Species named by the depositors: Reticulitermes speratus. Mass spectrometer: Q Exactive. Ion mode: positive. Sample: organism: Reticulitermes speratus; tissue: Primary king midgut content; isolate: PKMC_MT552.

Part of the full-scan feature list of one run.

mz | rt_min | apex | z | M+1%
660.552 | 33.30 | 3.7e4 | - | -
241.204 | 33.30 | 3.5e4 | - | -
702.538 | 33.30 | 3.4e4 | - | -
465.145 | 33.30 | 2.6e4 | - | -
254.212 | 33.30 | 2.2e4 | - | -
832.487 | 33.34 | 3.4e4 | - | -
576.497 | 33.34 | 3.3e4 | - | -
231.159 | 33.34 | 2.6e4 | - | -
326.997 | 33.34 | 2.3e4 | - | -
772.550 | 33.37 | 6.3e4 | - | -
603.535 | 33.37 | 6.3e4 | 1 | 40
554.515 | 33.37 | 6.1e4 | - | -
585.355 | 33.37 | 5.6e4 | - | -
385.220 | 33.37 | 3.3e4 | - | -
533.843 | 33.37 | 3.3e4 | - | -
251.164 | 33.37 | 2.6e4 | - | -
391.393 | 33.37 | 2.2e4 | - | -
868.538 | 33.40 | 1.0e5 | 1 | 48
874.555 | 33.40 | 9.2e4 | - | -
943.560 | 33.40 | 7.0e4 | - | -
497.384 | 33.40 | 6.0e4 | - | -
686.556 | 33.40 | 5.3e4 | - | -
906.494 | 33.40 | 4.2e4 | - | -
883.513 | 33.40 | 3.6e4 | - | -
660.553 | 33.40 | 3.3e4 | - | -
659.272 | 33.40 | 3.0e4 | - | -
513.843 | 33.40 | 2.7e4 | - | -
388.342 | 33.40 | 2.7e4 | - | -
350.982 | 33.40 | 2.7e4 | - | -
373.963 | 33.40 | 2.6e4 | - | -
452.322 | 33.40 | 2.5e4 | - | -
306.264 | 33.40 | 2.4e4 | - | -
239.149 | 33.40 | 2.4e4 | - | -
676.299 | 33.40 | 2.4e4 | - | -
298.878 | 33.40 | 2.2e4 | - | -
475.261 | 33.40 | 2.2e4 | - | -
381.841 | 33.40 | 2.2e4 | - | -
538.145 | 33.40 | 2.2e4 | - | -
307.256 | 33.40 | 2.1e4 | - | -
318.227 | 33.40 | 2.1e4 | - | -
